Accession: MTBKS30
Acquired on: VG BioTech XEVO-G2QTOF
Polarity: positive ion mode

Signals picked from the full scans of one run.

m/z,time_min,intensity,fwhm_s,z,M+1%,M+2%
249.122,2.51,7.8e2,1,-,-,-
481.202,2.51,5.0e2,1,1,35,-
320.168,2.51,5.8e2,2,-,-,-
676.241,2.52,8.0e2,1,-,-,-
130.966,2.53,6.7e2,28,-,-,-
224.093,2.53,5.8e2,1,-,-,-
438.131,2.54,5.4e2,1,-,-,-
206.046,2.54,1.1e3,3,-,-,-
660.253,2.55,1.3e3,3,-,-,-
206.044,2.55,1.3e3,4,-,-,-
240.159,2.55,6.2e2,2,-,-,-
660.247,2.57,7.7e2,1,-,-,-
122.096,2.57,1.5e3,3,1,11,-
204.033,2.57,7.0e2,2,-,-,-
342.215,2.57,5.3e2,2,-,-,-
281.098,2.58,5.5e2,1,-,-,-
158.003,2.58,5.5e2,8,-,-,-
335.108,2.58,5.0e2,1,-,-,-
438.144,2.63,7.6e2,2,-,-,-
461.191,2.65,9.1e2,5,-,-,-
393.054,2.65,6.5e2,1,-,-,-
224.131,2.65,4.8e2,1,-,-,-
438.141,2.65,1.3e3,4,1,15,10
182.117,2.65,7.4e2,3,1,15,-
408.015,2.65,5.6e2,2,1,31,-
179.034,2.66,1.5e3,4,-,-,-
356.102,2.66,5.8e2,1,-,-,-
709.201,2.66,4.9e2,3,1,25,-
354.093,2.66,5.2e2,1,-,-,-
298.099,2.67,6.1e2,2,-,-,-
151.075,2.67,5.4e2,2,-,-,-
660.257,2.67,5.0e2,1,-,-,-
298.091,2.67,5.2e2,1,-,-,-
438.139,2.67,9.5e2,2,-,-,-
762.113,2.67,6.9e2,1,-,-,-
357.105,2.67,5.7e2,1,-,-,-
325.095,2.68,9.1e2,1,-,-,-
288.017,2.68,5.4e2,2,-,-,-
165.044,2.69,1.7e3,3,-,-,-
762.106,2.69,6.1e2,3,-,-,-
335.077,2.69,5.7e2,1,1,27,-
1117.232,2.69,5.4e2,1,-,-,-
1118.215,2.69,4.9e2,3,-,-,-
358.208,2.69,8.9e2,1,-,-,-
495.234,2.69,5.8e2,2,-,-,-
248.127,2.69,5.1e2,1,-,-,-
1115.198,2.70,6.3e2,2,-,-,-
145.028,2.70,1.3e3,3,1,7,-
358.204,2.70,8.6e2,3,1,25,-
461.204,2.71,5.3e2,1,-,-,-
353.087,2.71,1.6e3,4,-,-,-
1116.204,2.71,8.1e2,4,-,-,-
478.173,2.71,1.4e3,3,1,28,10
287.116,2.71,9.0e2,2,1,22,33
325.091,2.71,1.3e3,3,-,-,-
763.118,2.71,5.5e2,2,-,-,-
460.159,2.71,1.0e3,2,-,-,-
354.097,2.71,5.3e2,2,-,-,-
422.144,2.72,9.7e2,4,1,29,-
335.076,2.72,4.8e2,1,-,-,-
346.133,2.72,1.1e3,4,1,15,-
422.148,2.72,9.0e2,1,1,31,-
460.171,2.72,5.9e2,1,-,-,-
461.192,2.72,8.3e2,1,-,-,-
346.128,2.72,7.6e2,2,-,-,-
307.168,2.73,5.4e2,1,-,-,-
328.122,2.73,7.5e2,1,1,25,-
288.018,2.73,5.0e2,2,-,-,-
478.170,2.74,1.6e3,2,-,-,-
460.146,2.74,4.9e2,1,-,-,-
307.169,2.74,9.0e2,2,-,-,-
328.125,2.74,5.6e2,1,-,-,-
132.044,2.75,1.0e3,2,-,-,-
460.164,2.75,7.9e2,2,-,-,-
461.194,2.75,6.4e2,2,-,-,-
130.965,2.75,5.3e2,3,-,-,-
287.119,2.75,5.0e2,1,-,-,-
287.116,2.75,5.2e2,2,1,22,-
158.003,2.76,5.1e2,2,-,-,-
158.004,2.77,4.8e2,1,-,-,-
146.059,2.79,4.9e2,3,-,-,-
485.250,2.79,8.9e2,2,-,-,-
213.075,2.79,5.0e2,1,-,-,-
463.213,2.79,5.4e2,2,-,-,-
562.280,2.79,5.0e2,1,-,-,-
658.155,2.80,6.2e2,3,-,-,-
105.069,2.81,1.4e3,4,-,-,-
521.270,2.81,5.8e2,1,1,24,-
458.237,2.82,7.1e2,3,-,-,-
660.178,2.82,1.1e3,1,-,-,-
458.243,2.82,5.9e2,1,1,37,-
438.142,2.83,8.0e2,1,-,-,-
120.056,2.83,5.2e2,3,-,-,-
438.136,2.84,7.9e2,2,-,-,-
660.169,2.85,9.7e2,5,1,29,-
179.032,2.85,4.9e2,3,-,-,-
418.242,2.86,1.2e3,3,-,-,-
158.081,2.86,7.3e2,2,-,-,-
774.218,2.88,6.4e2,0,-,-,-
207.102,2.89,5.8e2,3,-,-,-
320.154,2.90,1.1e3,3,-,-,-
461.195,2.91,6.1e2,2,-,-,-
461.186,2.91,5.8e2,1,-,-,-
514.193,2.93,9.4e2,1,-,-,-
461.188,2.93,8.0e2,2,-,-,-
479.173,2.93,1.0e3,4,-,-,-
465.103,2.93,5.4e2,1,-,-,-
494.166,2.94,1.1e3,4,1,30,-
627.154,2.94,6.5e2,1,-,-,-
514.184,2.94,6.4e2,1,-,-,-
158.961,2.95,1.6e3,7,1,7,-
137.059,2.95,1.4e3,3,1,12,-
461.192,2.95,7.8e2,2,-,-,-
460.161,2.95,9.5e2,4,-,-,-
514.190,2.95,8.7e2,1,-,-,-
460.166,2.97,7.1e2,2,-,-,-
110.021,2.97,5.6e2,1,-,-,-
235.145,2.98,5.6e2,3,-,-,-
130.966,2.98,5.9e2,3,-,-,-
481.193,3.00,4.9e2,1,-,-,-
479.175,3.00,9.5e2,4,-,-,-
265.157,3.01,6.4e2,1,-,-,-
158.002,3.01,6.1e2,6,-,-,-
460.158,3.01,6.4e2,3,-,-,-
480.182,3.01,1.5e3,3,-,-,-
502.261,3.01,6.3e2,1,-,-,-
759.214,3.02,6.3e2,1,-,-,-
265.154,3.02,1.2e3,3,-,-,-
209.116,3.03,4.9e2,2,-,-,-
480.190,3.04,5.0e2,1,-,-,-
595.166,3.04,1.2e3,3,1,35,-
612.162,3.04,9.0e2,2,1,19,-
165.054,3.04,7.9e2,2,-,-,-
130.159,3.04,4.9e2,3,-,-,-
383.098,3.04,6.3e2,1,-,-,-
339.109,3.05,7.1e2,3,-,-,-
193.049,3.05,1.6e3,2,-,-,-
760.221,3.05,6.0e2,1,-,-,-
506.208,3.07,7.0e2,2,-,-,-
270.005,3.07,5.0e2,2,-,-,-
175.148,3.07,1.6e3,2,-,-,-
190.050,3.07,1.2e3,3,-,-,-
762.112,3.07,7.3e2,1,-,-,-
479.176,3.07,5.7e2,3,-,-,-
558.111,3.07,5.8e2,3,-,-,-
560.611,3.08,1.0e3,3,2,55,-
1116.200,3.08,7.4e2,3,-,-,-
145.028,3.08,1.2e3,3,-,-,-
1117.224,3.08,8.5e2,1,-,-,-
1117.209,3.08,8.4e2,2,-,-,-
736.153,3.08,8.2e2,1,-,-,-
736.664,3.08,5.8e2,1,1,35,-
401.166,3.08,5.7e2,1,-,-,-
558.606,3.08,6.2e2,1,-,-,-
551.121,3.08,5.6e2,1,-,-,-
169.049,3.09,1.5e3,3,1,11,-
543.136,3.09,5.5e2,3,-,-,-
763.122,3.10,6.0e2,1,-,-,-
736.655,3.10,4.9e2,2,2,57,-
337.093,3.10,1.2e3,3,-,-,-
560.618,3.10,1.0e3,1,2,50,-
506.200,3.10,5.1e2,1,-,-,-
736.160,3.10,8.3e2,3,1,33,-
601.084,3.10,6.2e2,2,-,-,-
758.212,3.11,8.2e2,1,-,-,-
394.059,3.11,5.9e2,2,-,-,-
1117.199,3.11,5.3e2,1,-,-,-
354.093,3.11,9.9e2,5,-,-,-
1116.217,3.11,4.9e2,1,-,-,-
179.034,3.11,7.5e2,4,-,-,-
468.097,3.11,5.1e2,4,-,-,-
560.099,3.11,6.7e2,1,-,-,-
762.111,3.12,5.2e2,1,-,-,-
479.173,3.12,4.9e2,4,-,-,-
183.063,3.12,5.2e2,1,-,-,-
543.130,3.12,5.1e2,1,-,-,-
474.259,3.12,1.5e3,3,-,-,-
460.160,3.12,6.7e2,5,-,-,-
502.253,3.12,6.4e2,1,-,-,-
344.135,3.13,9.5e2,3,-,-,-
209.117,3.15,6.4e2,2,-,-,-
595.164,3.15,1.5e3,3,1,32,-
365.060,3.15,9.6e2,3,-,-,-
340.192,3.15,6.6e2,3,-,-,-
148.047,3.16,5.4e2,3,-,-,-
209.119,3.17,6.9e2,1,-,-,-
612.173,3.17,5.0e2,1,-,-,-
191.106,3.18,5.8e2,1,-,-,-
210.120,3.20,8.4e2,3,-,-,-
1014.345,3.20,6.3e2,1,1,53,-
434.240,3.20,7.3e2,2,-,-,-
191.106,3.20,1.2e3,3,-,-,-
149.093,3.21,4.9e2,2,-,-,-
427.134,3.21,1.1e3,2,-,-,-
131.085,3.21,1.0e3,3,-,-,-
502.251,3.21,5.1e2,2,-,-,-
438.146,3.21,4.9e2,1,-,-,-
145.027,3.22,6.9e2,3,-,-,-
370.116,3.22,5.3e2,1,-,-,-
407.072,3.22,1.0e3,2,-,-,-
